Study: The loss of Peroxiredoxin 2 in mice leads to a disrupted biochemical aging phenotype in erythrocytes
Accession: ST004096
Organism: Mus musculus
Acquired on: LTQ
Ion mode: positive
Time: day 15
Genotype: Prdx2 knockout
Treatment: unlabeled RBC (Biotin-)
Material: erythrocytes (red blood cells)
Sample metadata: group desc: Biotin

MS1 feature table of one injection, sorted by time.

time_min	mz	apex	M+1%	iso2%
1.68	119.1	1.8e4	-	-
1.68	422.1	1.7e4	-	-
1.68	144.1	1.6e4	-	-
1.68	538.2	1.1e4	-	-
1.69	351.1	1.8e4	-	-
1.70	134.2	3.1e4	-	-
1.70	117.1	2.4e4	-	-
1.71	461.1	1.3e4	-	-
1.71	222.0	1.3e4	-	-
1.72	243.2	1.8e4	-	-
1.73	240.1	4.2e4	-	-
1.73	178.1	2.4e4	-	-
1.73	206.1	2.0e4	-	-
1.73	278.3	1.5e4	-	-
1.73	290.1	1.2e4	-	-
1.73	160.1	1.5e4	-	-
1.74	367.2	1.4e4	-	-
1.75	267.1	1.6e4	-	-
1.76	249.0	1.1e4	-	-
1.78	394.4	4.0e4	-	-
1.79	232.1	3.7e4	-	-
1.79	411.7	2.7e4	-	-
1.79	225.1	2.6e4	-	-
1.79	233.3	1.6e4	-	-
1.80	410.3	1.6e4	-	-
1.81	121.1	5.9e4	-	-
1.81	122.2	1.3e4	-	-
1.83	185.1	7.0e4	-	-
1.84	232.2	8.8e4	24	-
1.85	568.0	7.7e4	45	12
1.85	302.3	5.2e4	-	-
1.85	353.8	1.1e4	-	-
1.85	234.0	8.6e4	-	-
1.85	243.4	4.6e4	-	-
1.85	280.1	2.7e4	-	-
1.85	308.0	2.6e4	-	-
1.85	354.3	2.1e4	-	-
1.85	258.2	1.7e4	-	-
1.85	318.6	1.4e4	-	-
1.85	573.2	1.4e4	-	-
1.85	343.3	1.2e4	-	-
1.85	446.2	1.2e4	-	-
1.85	364.1	1.2e4	-	-
1.85	353.1	1.1e4	-	-
1.86	287.0	2.3e4	-	-
1.86	101.2	2.2e4	-	-
1.86	305.0	1.8e4	-	-
1.86	368.2	1.8e4	-	-
1.87	307.3	1.5e4	-	-
1.87	309.1	1.1e4	-	-
1.87	336.1	1.1e4	-	-
1.87	330.4	1.1e4	-	-
1.87	432.2	1.6e4	24	-
1.89	394.4	6.3e4	-	-
1.90	419.1	3.7e4	25	9
1.90	380.2	1.6e4	26	20
1.90	392.1	1.2e4	-	-
1.92	119.1	2.0e4	-	-
1.92	469.1	1.2e4	46	16
1.92	411.1	2.6e4	-	-
1.92	475.1	1.3e4	-	-
1.96	217.1	5.3e4	-	-
1.96	187.1	2.4e4	-	-
1.97	245.1	2.5e4	-	-
1.97	240.1	2.3e4	-	-
1.98	209.1	4.3e4	-	-
1.98	246.1	1.4e4	-	-
1.98	342.2	1.2e4	-	-
2.01	411.9	1.9e4	-	-
2.02	115.2	2.9e4	-	-
2.02	134.2	2.2e4	-	-
2.02	316.2	2.2e4	35	-
2.02	276.2	2.0e4	-	-
2.03	256.1	2.4e4	-	-
2.03	473.2	1.2e4	-	-
2.04	410.4	1.5e4	-	-
2.04	409.1	1.3e4	-	-
2.04	242.1	4.2e4	-	-
2.06	445.1	3.4e4	20	12
2.07	121.1	5.3e4	-	-
2.08	225.1	4.7e4	-	-
2.08	293.3	1.8e4	-	-
2.09	259.1	1.1e4	-	-
2.11	229.1	3.9e4	-	-
2.11	208.1	2.3e4	-	-
2.11	228.3	1.9e4	-	-
2.11	230.0	1.8e4	-	-
2.11	259.9	1.3e4	-	-
2.12	394.5	6.6e4	-	-
2.13	184.1	2.2e4	-	-
2.13	409.2	1.2e4	-	-
2.15	409.9	1.3e4	-	-
2.15	339.1	1.2e4	31	-
2.16	411.5	4.1e4	-	-
2.17	146.1	7.5e4	-	-
2.18	128.2	1.9e4	-	-
2.20	300.2	2.5e4	-	-
2.20	301.0	1.7e4	-	-
2.20	170.1	3.0e4	-	-
2.21	389.9	1.2e4	-	-
2.22	312.1	2.0e4	-	-
2.22	517.8	1.3e4	-	-
2.22	592.9	1.3e4	-	-
2.22	309.0	1.3e4	-	-
2.22	603.9	7.7e4	30	4
2.22	318.1	1.7e4	-	-
2.23	232.1	3.0e4	-	-
2.23	315.2	1.6e4	-	-
2.24	355.0	1.1e4	21	-
2.24	410.0	1.1e4	-	-
2.25	117.1	2.6e4	-	-
2.25	394.4	5.4e4	-	-
2.25	411.8	2.4e4	-	-
2.26	256.1	8.2e4	18	-
2.26	261.1	1.5e4	-	-
2.27	316.2	6.4e4	24	-
2.27	275.2	5.7e4	18	-
2.27	253.1	1.6e4	-	-
2.28	284.1	3.2e4	-	-
2.28	245.1	2.8e4	-	-
2.28	289.1	2.0e4	-	-
2.28	269.2	1.7e4	-	-
2.28	241.1	1.7e4	-	-
2.28	113.2	1.2e4	-	-
2.28	446.1	1.1e4	-	-
2.28	164.0	5.0e4	-	-
2.28	121.1	4.9e4	-	-
2.28	235.1	1.4e4	-	-
2.28	330.1	1.3e4	-	-
2.29	329.9	2.1e4	-	-
2.30	148.2	3.6e4	-	-
2.30	244.1	3.3e4	-	-
2.30	194.1	3.1e4	-	-
2.30	239.2	2.3e4	-	-
2.30	412.4	1.2e4	-	-
2.30	403.6	1.1e4	43	-
2.30	805.5	1.1e4	46	28
2.31	329.2	1.6e4	-	-
2.33	445.1	5.3e4	-	-
2.33	300.2	4.7e4	-	-
2.33	301.0	2.1e4	-	-
2.33	138.2	1.6e4	-	-
2.34	246.1	2.5e4	-	-
2.34	286.0	1.2e4	-	-
2.36	409.5	1.1e4	-	-
2.36	415.4	1.2e4	-	-
2.38	259.9	1.3e4	-	-
2.40	445.1	5.2e4	26	-
2.40	224.0	2.9e4	-	-
2.41	172.2	3.0e4	-	-
2.41	533.2	1.1e4	-	-
2.42	325.3	1.8e4	-	-
2.43	385.7	2.5e4	40	-
2.45	445.1	4.7e4	32	-
2.45	473.0	1.2e4	35	-
2.46	468.1	7.9e4	23	16
2.46	161.0	2.0e4	-	-
2.46	236.1	1.1e4	-	-
2.46	278.3	1.5e4	-	-
2.47	162.1	2.5e4	-	-
2.47	354.2	2.2e4	-	-
2.47	416.2	1.7e4	-	-
2.47	336.4	1.2e4	-	-
2.48	805.5	1.1e4	44	-
2.49	300.2	5.4e4	33	-
2.49	507.8	1.2e4	51	24
2.49	810.7	1.1e4	-	-
2.49	201.0	6.9e4	-	-
2.49	133.1	2.2e4	-	-
2.49	261.2	2.1e4	-	-
2.50	206.1	5.9e4	-	-
2.50	319.2	4.9e4	-	-
2.50	184.1	3.1e4	-	-
2.50	157.1	2.6e4	-	-
2.50	297.1	2.1e4	-	-
2.50	420.0	1.3e4	26	-
2.51	328.1	3.2e4	-	-
2.52	233.3	2.2e4	-	-
2.52	218.1	1.9e4	-	-
2.52	409.0	1.3e4	-	-
2.53	230.1	1.6e4	-	-
2.53	426.0	1.2e4	-	-
2.53	441.9	1.2e4	33	29
2.54	116.2	1.9e4	-	-
2.54	474.1	1.5e4	35	-
2.54	225.1	2.3e4	-	-
2.56	403.3	1.7e4	-	-
2.57	228.1	3.2e4	-	-
2.57	199.0	6.2e4	-	-
2.57	179.1	3.9e4	-	-
2.57	227.2	3.6e4	-	-
2.57	284.1	3.6e4	-	-
2.57	214.0	3.4e4	-	-
2.57	219.1	3.1e4	-	-
2.57	258.1	2.0e4	-	-
2.57	189.1	1.8e4	-	-
2.57	220.1	1.5e4	-	-
2.57	275.0	1.2e4	-	-
2.58	257.0	1.6e4	-	-
2.59	324.3	5.2e4	-	-
2.59	300.9	2.6e4	-	-
2.59	369.3	1.9e4	-	-
2.59	584.2	1.5e4	-	-
2.59	285.1	1.5e4	-	-
2.59	296.1	1.4e4	-	-
2.59	335.1	1.1e4	-	-
2.60	190.1	7.6e4	-	-
2.60	358.0	6.9e4	-	-
2.60	337.8	5.9e4	24	-
2.60	299.9	5.7e4	-	-
2.60	353.9	5.0e4	22	-
2.60	584.9	4.6e4	35	-
2.60	447.0	2.4e4	-	-
2.60	303.0	1.9e4	-	-
2.60	221.2	1.9e4	-	-
2.60	439.9	1.8e4	-	-
2.60	444.7	1.8e4	-	-
2.60	410.0	1.6e4	-	-
2.60	125.2	1.6e4	-	-
2.60	428.9	1.6e4	-	-
2.60	445.7	1.6e4	-	-
2.60	298.2	1.5e4	-	-
2.60	265.0	1.5e4	-	-
2.60	428.2	1.4e4	-	-
2.60	421.2	1.3e4	-	-
2.60	277.1	1.3e4	-	-
2.60	425.4	1.3e4	-	-
2.60	558.8	1.2e4	-	-
2.60	436.6	1.1e4	-	-
2.60	372.1	1.1e4	-	-
2.61	374.8	7.4e4	37	-
2.61	299.0	2.6e4	-	-
2.61	557.8	2.1e4	-	-
2.61	364.0	2.0e4	-	-
2.61	389.0	1.9e4	-	-
2.61	435.9	1.8e4	-	-
2.61	357.2	1.3e4	-	-
2.61	579.1	1.2e4	-	-
2.61	560.5	1.2e4	-	-
2.61	363.2	1.1e4	-	-
2.61	574.8	3.1e4	-	-
2.61	576.1	1.8e4	-	-
2.61	293.1	1.5e4	-	-
2.61	602.1	1.2e4	-	-
2.61	401.3	1.0e4	-	-
2.62	639.5	4.7e4	-	-
2.62	453.8	2.5e4	-	-
2.62	590.1	1.7e4	-	-
2.62	374.2	1.6e4	-	-
2.62	406.0	1.6e4	-	-
2.62	532.6	1.5e4	23	20
2.62	589.0	1.5e4	-	-
2.62	603.3	1.4e4	-	-
2.62	596.8	1.3e4	-	-
2.62	329.3	1.3e4	-	-
2.62	480.3	1.2e4	-	-
2.62	599.7	1.1e4	-	-
2.63	243.9	6.6e4	-	-
2.63	367.3	6.6e4	-	-
2.63	245.0	6.2e4	-	-
2.63	622.8	6.0e4	-	-
2.63	223.0	5.1e4	-	-
2.63	591.0	4.9e4	40	-
2.63	453.2	4.0e4	-	-
2.63	609.0	3.7e4	-	-
2.63	774.4	3.2e4	-	-
2.63	422.1	3.1e4	-	-
2.63	216.1	2.9e4	-	-
2.63	569.3	2.7e4	-	-
2.63	594.9	2.6e4	-	-
2.63	319.0	2.4e4	-	-
2.63	407.4	2.2e4	-	-
2.63	433.2	2.0e4	33	-
2.63	423.1	1.8e4	30	-
2.63	596.0	1.6e4	-	-
2.63	568.4	1.5e4	-	-
2.63	452.4	1.4e4	-	-
2.63	381.6	1.4e4	-	-
2.63	616.0	1.4e4	-	-
2.63	408.4	1.3e4	-	-
2.63	427.6	1.2e4	-	-
2.63	443.0	1.1e4	-	-
2.63	415.3	1.1e4	-	-
2.63	315.9	5.3e4	30	-
2.63	383.3	2.6e4	-	-
2.63	413.0	1.9e4	22	-
2.63	431.0	1.7e4	-	-
2.63	695.0	1.4e4	-	-
2.64	301.9	4.1e4	-	-
2.64	318.4	2.0e4	-	-
2.64	315.0	1.7e4	-	-
2.64	287.0	1.4e4	-	-
2.64	311.1	1.1e4	-	-
2.64	286.1	1.1e4	-	-
2.65	479.2	2.7e4	-	-
2.65	300.3	2.2e4	-	-
2.65	104.2	5.1e4	-	-
2.65	229.0	3.0e4	-	-
2.65	329.9	2.3e4	-	-
2.65	140.2	1.4e4	-	-
2.66	273.2	2.1e4	-	-
2.66	177.0	2.0e4	-	-
2.67	268.1	4.3e4	-	-
2.67	418.4	1.0e4	-	-
2.67	149.1	4.3e4	-	-
2.67	251.1	2.0e4	-	-
2.68	344.2	7.1e4	18	8
2.68	411.6	4.6e4	-	-
2.68	191.1	2.6e4	-	-
2.68	323.3	1.5e4	-	-
2.68	232.0	1.2e4	-	-
2.69	403.2	2.4e4	-	-
2.69	404.1	2.1e4	38	-
2.69	409.7	1.6e4	-	-
2.69	295.1	1.4e4	-	-
2.69	333.2	1.3e4	-	-
2.69	363.2	3.6e4	17	11
2.69	175.0	2.7e4	-	-
2.69	258.1	2.6e4	-	-
2.69	412.0	2.5e4	31	-
2.69	341.2	1.3e4	-	-
2.70	417.3	3.0e4	-	-
2.70	410.1	1.9e4	-	-
2.70	101.2	1.8e4	-	-
2.71	372.2	3.7e4	18	-
2.71	121.1	3.6e4	-	-
2.71	161.0	2.4e4	-	-
2.71	408.8	1.1e4	-	-
2.71	126.2	1.1e4	-	-
2.71	297.0	1.1e4	-	-
2.72	209.9	4.3e4	-	-
2.72	209.1	3.9e4	-	-
2.72	178.1	2.4e4	-	-
2.72	122.2	1.1e4	-	-
2.73	219.1	2.5e4	-	-
2.73	156.1	2.3e4	-	-
2.73	238.1	1.4e4	-	-
2.73	653.9	3.9e4	-	-
2.73	379.8	3.0e4	-	-
2.73	383.9	2.5e4	-	-
2.73	315.1	2.2e4	-	-
2.73	333.0	2.2e4	-	-
2.73	354.2	2.0e4	-	-
2.73	333.8	1.8e4	-	-
2.73	387.3	1.5e4	-	-
2.73	356.2	1.2e4	-	-
2.74	851.4	5.1e4	-	-
2.74	285.1	4.1e4	-	-
2.74	242.0	3.7e4	-	-
2.74	482.8	3.2e4	37	-
2.74	262.0	2.8e4	-	-
2.74	508.9	2.7e4	32	-
2.74	379.2	2.5e4	-	-
2.74	651.0	2.3e4	-	-
2.74	329.0	2.1e4	-	-
2.74	306.0	2.0e4	-	-
2.74	308.1	1.7e4	-	-
2.74	307.1	1.6e4	-	-
2.74	506.1	1.5e4	-	-
2.74	512.2	1.2e4	-	-
2.74	414.4	1.1e4	-	-
2.74	495.8	1.1e4	-	-
2.74	501.2	1.1e4	-	-
2.75	259.8	5.7e4	-	-
2.75	222.0	5.3e4	-	-
2.75	367.8	5.2e4	-	-
2.75	415.3	2.9e4	35	-
2.75	231.0	2.6e4	-	-
2.75	365.9	2.4e4	-	-
2.75	331.0	2.2e4	-	-
2.75	283.4	2.1e4	-	-
2.75	366.8	1.9e4	-	-
2.75	340.0	1.9e4	-	-
2.75	341.2	1.7e4	-	-
2.75	351.0	1.5e4	-	-
2.75	258.3	1.4e4	-	-
2.75	408.0	1.3e4	-	-
2.75	428.1	1.1e4	-	-
2.75	239.2	3.1e4	-	-
2.75	302.3	2.1e4	-	-
2.75	310.1	2.1e4	-	-
2.75	348.0	1.9e4	-	-
2.75	343.9	1.7e4	-	-
2.75	499.2	1.7e4	-	-
2.75	272.1	1.5e4	-	-
2.75	387.9	1.5e4	-	-
2.76	116.2	1.8e4	-	-
2.76	487.1	1.6e4	-	-
2.76	298.1	1.5e4	-	-
2.76	345.0	1.3e4	-	-
2.76	355.2	1.2e4	-	-
2.76	380.9	1.1e4	-	-
2.77	309.1	1.6e4	-	-
2.78	328.1	1.5e4	-	-
2.79	408.9	1.4e4	-	-
2.79	430.2	5.9e4	21	7
2.79	394.4	5.6e4	-	-
2.80	459.0	1.5e4	-	-
2.81	257.1	1.5e4	-	-
2.81	252.1	1.5e4	-	-
